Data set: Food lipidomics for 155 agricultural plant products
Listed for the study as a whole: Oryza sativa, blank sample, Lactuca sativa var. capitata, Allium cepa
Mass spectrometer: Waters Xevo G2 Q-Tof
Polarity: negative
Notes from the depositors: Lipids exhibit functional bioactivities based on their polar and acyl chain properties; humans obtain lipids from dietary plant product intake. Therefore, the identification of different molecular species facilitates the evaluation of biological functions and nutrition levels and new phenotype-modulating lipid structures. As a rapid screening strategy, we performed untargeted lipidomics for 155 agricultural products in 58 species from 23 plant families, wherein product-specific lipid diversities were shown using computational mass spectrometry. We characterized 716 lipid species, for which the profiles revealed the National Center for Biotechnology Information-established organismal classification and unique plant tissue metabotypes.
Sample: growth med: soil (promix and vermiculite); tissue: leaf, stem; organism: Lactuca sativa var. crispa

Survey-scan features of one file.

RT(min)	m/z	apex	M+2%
0.20	160.840	3.6e2	-
0.20	197.803	3.3e2	-
0.20	257.820	2.2e2	-
0.20	671.480	1.8e2	-
0.21	341.050	2.9e2	-
0.21	124.052	2.0e2	-
0.21	109.041	5.9e2	-
0.21	341.046	1.8e2	-
0.22	180.840	5.2e2	-
0.23	106.039	1.7e2	-
0.23	100.935	3.2e2	-
0.23	130.964	1.8e2	-
0.24	213.094	3.1e2	-
0.24	146.967	2.9e2	-
0.24	431.194	6.7e2	-
0.24	158.976	5.7e2	-
0.24	485.173	1.8e2	-
0.25	387.111	6.0e2	-
0.25	114.988	4.2e2	-
0.25	519.068	3.8e2	-
0.25	490.083	3.4e2	-
0.25	409.084	3.2e2	-
0.25	671.466	1.9e2	-
0.26	342.113	7.3e2	-
0.26	225.063	5.9e2	-
0.26	129.973	4.5e2	-
0.26	149.047	3.2e2	-
0.26	343.118	2.8e2	-
0.26	293.045	2.7e2	-
0.26	203.084	4.6e2	-
0.26	182.971	2.0e2	-
0.26	145.058	1.6e2	-
0.26	715.211	6.8e2	-
0.26	158.978	6.5e2	-
0.26	131.034	5.8e2	-
0.26	128.960	5.3e2	-
0.26	119.034	5.1e2	-
0.26	717.216	2.7e2	-
0.26	275.088	2.7e2	-
0.26	196.946	2.3e2	-
0.26	215.110	2.0e2	-
0.27	109.036	5.0e2	-
0.27	488.186	4.0e2	-
0.27	471.190	3.0e2	-
0.27	180.977	3.6e2	-
0.28	175.022	6.7e2	-
0.28	433.209	5.0e2	-
0.28	447.094	4.4e2	-
0.28	447.133	3.9e2	-
0.28	144.000	3.7e2	-
0.28	385.182	3.4e2	-
0.28	114.999	2.6e2	-
0.28	130.965	2.4e2	-
0.28	432.192	1.8e2	-
0.29	191.019	4.2e2	-
0.29	269.088	2.6e2	-
0.29	219.014	2.1e2	-
0.29	399.063	1.7e2	-
0.30	685.220	2.7e2	-
0.30	187.040	1.8e2	-
0.31	205.053	6.4e2	-
0.31	491.101	2.9e2	-
0.31	138.030	2.7e2	-
0.31	174.958	2.4e2	-
0.32	206.117	4.1e2	-
0.32	375.202	2.9e2	-
0.32	388.152	4.1e2	-
0.33	138.027	4.8e2	-
0.33	429.120	3.7e2	-
0.33	226.991	3.4e2	-
0.33	198.056	2.5e2	-
0.33	206.971	1.6e2	-
0.33	117.018	4.5e2	-
0.33	644.168	3.7e2	-
0.33	327.087	2.7e2	-
0.33	619.146	2.1e2	-
0.33	617.143	3.1e2	-
0.33	208.986	2.6e2	-
0.33	123.054	2.2e2	-
0.33	397.067	1.8e2	-
0.33	100.933	1.6e2	-
0.34	213.089	4.8e2	-
0.34	158.974	3.4e2	-
0.34	453.137	3.3e2	-
0.34	440.110	2.2e2	-
0.34	109.041	4.2e2	-
0.34	295.083	2.4e2	-
0.34	447.141	1.8e2	-
0.35	715.202	7.2e2	-
0.35	129.016	4.5e2	-
0.35	422.218	3.3e2	-
0.35	151.040	2.5e2	-
0.35	457.211	1.9e2	-
0.36	132.866	4.2e2	-
0.37	142.995	3.6e2	-
0.37	134.867	3.2e2	-
0.37	219.846	3.9e2	-
0.37	178.971	1.6e2	-
0.38	327.218	7.4e2	-
0.38	320.718	3.0e2	-
0.38	227.133	2.4e2	-
0.38	158.980	1.8e2	-
0.39	465.124	2.4e2	-
0.39	193.052	3.8e2	-
0.39	137.007	2.7e2	-
0.40	178.980	5.0e2	-
0.40	102.949	6.6e2	-
0.40	329.235	5.3e2	-
0.40	180.900	3.9e2	-
0.40	134.987	3.4e2	-
0.41	329.120	3.7e2	-
0.41	253.000	1.8e2	-
0.41	190.928	5.1e2	-
0.41	232.761	3.5e2	-
0.41	256.956	2.8e2	-
0.41	144.880	2.4e2	-
0.42	136.862	4.6e2	-
0.42	116.965	2.1e2	-
0.44	166.907	2.9e2	-
0.44	276.735	1.6e2	-
0.45	109.044	3.2e2	-
0.45	180.840	6.3e2	-
0.45	329.113	3.2e2	-
0.46	324.720	3.0e2	-
0.46	195.139	2.2e2	-
0.46	106.035	1.9e2	-
0.47	182.917	2.3e2	-
0.47	137.023	5.3e2	-
0.47	160.844	3.4e2	-
0.47	322.714	2.8e2	-
0.48	211.135	1.9e2	-
0.48	187.863	1.7e2	-
0.48	320.719	1.9e2	-
0.48	340.015	1.9e2	-
0.49	178.973	1.9e2	-
0.49	256.958	1.6e2	-
0.50	197.809	4.8e2	-
0.51	134.867	3.7e2	-
0.51	106.043	1.9e2	-
0.51	182.958	1.9e2	-
0.51	199.805	1.8e2	-
0.52	109.041	6.6e2	-
0.52	180.926	1.8e2	-
0.52	182.924	1.7e2	-
0.52	695.459	1.7e2	-
0.53	322.720	3.6e2	-
0.53	142.883	2.4e2	-
0.54	324.714	2.8e2	-
0.54	187.870	2.0e2	-
0.54	144.881	1.7e2	-
0.55	132.869	3.0e2	-
0.55	671.471	1.7e2	-
0.55	162.838	3.2e2	-
0.56	199.805	2.5e2	-
0.57	210.951	4.8e2	-
0.57	197.809	3.3e2	-
0.57	213.146	2.6e2	-
0.58	134.866	2.7e2	-
0.59	261.895	2.3e2	-
0.59	255.823	2.2e2	-
0.59	252.996	1.9e2	-
0.61	195.809	3.7e2	-
0.61	136.864	1.8e2	-
0.61	322.714	4.2e2	-
0.62	137.013	1.6e2	-
0.62	100.936	4.6e2	-
0.62	109.045	2.4e2	-
0.62	199.807	2.3e2	-
0.63	132.866	4.6e2	-
0.64	182.951	1.6e2	-
0.65	162.835	6.8e2	-
0.65	195.812	4.1e2	-
0.66	257.816	3.1e2	-
0.66	142.881	2.1e2	-
0.67	341.053	1.7e2	-
0.67	144.878	1.6e2	-
0.67	206.972	3.2e2	-
0.67	143.865	2.2e2	-
0.67	144.884	1.7e2	-
0.68	109.038	3.0e2	-
0.68	134.864	2.8e2	-
0.68	210.952	4.4e2	-
0.69	236.107	2.5e2	-
0.70	320.715	2.0e2	-
0.71	322.719	2.6e2	-
0.71	178.975	2.5e2	-
0.72	197.811	4.9e2	-
0.72	210.946	4.8e2	-
0.72	158.973	4.0e2	-
0.72	162.842	2.5e2	-
0.72	134.868	2.3e2	-
0.73	293.176	7.0e2	-
0.73	221.842	5.2e2	-
0.73	255.821	3.5e2	-
0.74	109.040	3.8e2	-
0.74	132.867	3.6e2	-
0.74	671.465	1.9e2	-
0.75	160.843	3.9e2	-
0.75	324.716	2.0e2	-
0.75	144.878	2.2e2	-
0.77	180.930	2.0e2	-
0.78	210.949	5.3e2	-
0.78	322.716	3.3e2	-
0.79	195.810	3.4e2	-
0.79	257.821	3.0e2	-
0.79	197.808	2.7e2	-
0.79	160.840	2.5e2	-
0.79	144.882	2.5e2	-
0.79	100.933	2.5e2	-
0.79	206.967	2.3e2	-
0.79	134.031	1.9e2	-
0.82	206.970	4.3e2	-
0.82	134.864	3.4e2	-
0.82	199.803	3.4e2	-
0.82	257.820	2.6e2	-
0.82	341.049	2.5e2	-
0.82	263.887	2.3e2	-
0.82	162.836	2.2e2	-
0.82	109.041	5.4e2	-
0.82	187.864	2.6e2	-
0.82	320.717	2.1e2	-
0.82	255.823	2.1e2	-
0.82	671.465	2.1e2	-
0.84	137.037	2.0e2	-
0.84	219.847	7.1e2	-
0.85	320.721	2.3e2	-
0.85	180.839	6.4e2	-
0.86	221.840	4.0e2	-
0.86	255.821	1.7e2	-
0.87	695.479	2.1e2	-
0.87	187.860	1.9e2	-
0.88	168.993	2.4e2	-
0.88	109.038	4.7e2	-
0.88	291.200	2.8e2	-
0.88	322.717	2.6e2	-
0.89	197.808	2.5e2	-
0.90	320.715	2.3e2	-
0.90	221.844	6.8e2	-
0.90	322.711	3.0e2	-
0.90	106.040	1.7e2	-
0.91	109.041	5.0e2	-
0.91	299.867	2.2e2	-
0.92	239.066	6.8e2	-
0.92	110.036	2.2e2	-
0.92	180.840	7.2e2	-
0.92	255.824	3.5e2	-
0.93	195.810	2.9e2	-
0.93	184.948	1.8e2	-
0.93	221.839	6.1e2	-
0.93	132.866	2.3e2	-
0.93	695.482	2.1e2	-
0.94	265.148	3.0e2	-
0.94	137.010	1.9e2	-
0.95	109.037	2.8e2	-
0.95	219.847	7.4e2	-
0.95	210.947	4.8e2	-
0.95	132.869	1.8e2	-
0.96	197.807	3.3e2	-
0.96	257.817	3.2e2	-
0.96	261.892	2.5e2	-
0.96	160.839	2.5e2	-
0.96	671.464	1.8e2	-
0.97	303.938	2.4e2	-
0.98	239.070	4.9e2	-
0.98	210.951	4.4e2	-
0.98	144.882	2.4e2	-
0.98	322.720	2.6e2	-
1.00	318.722	4.2e2	-
1.00	255.822	2.5e2	-
1.00	256.956	1.9e2	-
1.02	219.843	6.8e2	-
1.02	132.872	2.4e2	-
1.02	134.862	2.4e2	-
1.03	132.866	3.8e2	-
1.03	671.466	1.7e2	-
1.04	158.980	2.2e2	-
1.04	695.478	1.8e2	-
1.05	263.886	1.6e2	-
1.05	322.713	2.4e2	-
1.05	206.970	3.3e2	-
1.05	123.053	1.6e2	-
1.06	253.000	2.1e2	-
1.07	109.038	6.0e2	-
1.07	297.870	2.8e2	-
1.08	197.814	3.2e2	-
1.08	295.042	2.0e2	-
1.10	206.972	2.6e2	-
1.10	142.880	1.8e2	-
1.11	221.843	5.6e2	-
1.11	160.845	2.7e2	-
1.11	695.473	2.6e2	-
1.11	106.040	1.8e2	-
1.12	341.051	2.4e2	-
1.13	137.008	2.2e2	-
1.13	277.182	1.8e2	-
1.14	158.973	2.2e2	-
1.14	197.811	3.3e2	-
1.14	693.460	2.6e2	-
1.15	109.038	4.2e2	-
1.15	223.838	2.9e2	-
1.15	169.837	2.0e2	-
1.16	261.891	3.4e2	-
1.16	194.078	1.7e2	-
1.16	195.809	2.4e2	-
1.17	199.808	6.4e2	-
1.17	322.711	3.0e2	-
1.17	672.476	1.6e2	-
1.17	693.443	2.0e2	-
1.18	187.860	2.1e2	-
1.18	100.932	4.6e2	-
1.18	160.842	3.4e2	-
1.18	341.046	3.2e2	-
1.19	195.813	2.9e2	-
1.19	257.821	3.6e2	-
1.19	693.464	2.4e2	-
1.19	263.887	1.8e2	-
1.19	722.368	2.8e2	-
1.19	158.978	2.6e2	-
1.20	294.217	2.6e2	-
1.20	178.979	1.8e2	-
1.21	197.808	3.9e2	-
1.21	671.475	3.3e2	-
1.21	162.841	3.0e2	-
1.21	252.998	2.1e2	-
1.21	123.056	1.7e2	-
1.21	261.888	1.9e2	-
1.22	257.817	3.4e2	-
1.22	711.326	7.0e2	-
1.22	722.379	4.7e2	-
1.23	711.342	4.3e2	-
1.23	137.011	2.1e2	-
1.24	738.363	4.1e2	-
1.24	695.473	4.0e2	-
1.24	134.034	2.1e2	-
1.24	144.884	2.7e2	-
1.24	676.369	2.6e2	-
1.25	142.881	2.6e2	-
1.26	723.368	2.0e2	-
1.26	182.838	1.6e2	-
1.27	722.368	6.3e2	-
1.27	206.971	3.0e2	-
1.27	127.051	2.6e2	-
1.27	341.051	1.8e2	-
1.27	160.844	1.7e2	-
1.27	671.462	3.2e2	-
1.27	160.839	2.2e2	-
1.28	322.716	3.9e2	-
1.28	164.835	1.8e2	-
1.28	144.879	3.2e2	-
1.28	324.710	2.3e2	-
1.28	723.356	2.0e2	-
1.28	194.080	1.6e2	-
1.29	189.860	2.0e2	-
1.29	187.866	1.9e2	-
1.29	255.820	2.7e2	-
1.29	158.974	3.3e2	-
1.30	257.821	3.4e2	-
1.30	162.836	1.6e2	-
1.31	210.958	3.9e2	-
1.31	773.331	2.2e2	-
1.31	137.010	2.2e2	-
1.31	341.056	2.0e2	-
1.32	134.865	2.8e2	-
1.32	132.868	3.7e2	-
1.32	671.464	3.0e2	-
1.33	474.265	2.2e2	-
1.34	322.711	3.5e2	-
1.34	255.823	3.1e2	-
1.35	210.952	3.3e2	-
1.36	257.817	2.0e2	-
1.36	178.974	1.8e2	-
1.36	141.869	1.6e2	-
1.36	259.816	3.4e2	-
1.37	256.954	2.0e2	-
1.37	562.321	3.6e2	-
1.38	695.483	1.8e2	-
1.39	257.820	4.1e2	-
1.39	195.810	3.3e2	-
1.39	305.941	2.2e2	-
1.39	210.948	3.1e2	-
1.40	341.047	2.1e2	-
1.40	693.453	2.0e2	-
1.40	132.869	1.6e2	-
1.41	101.933	1.8e2	-
1.42	106.040	3.1e2	-
1.43	187.859	4.8e2	-
1.43	210.956	3.1e2	-
1.43	136.862	2.4e2	-
1.43	134.865	1.8e2	-
1.43	293.174	4.5e2	-
1.43	474.264	3.6e2	-
1.44	255.820	3.9e2	-
1.44	180.840	5.6e2	-
1.44	144.881	2.4e2	-
1.45	158.977	5.5e2	-
1.45	671.455	2.9e2	-
1.45	223.842	2.0e2	-
1.45	253.000	2.1e2	-
1.45	305.936	2.1e2	-
1.45	137.035	1.8e2	-
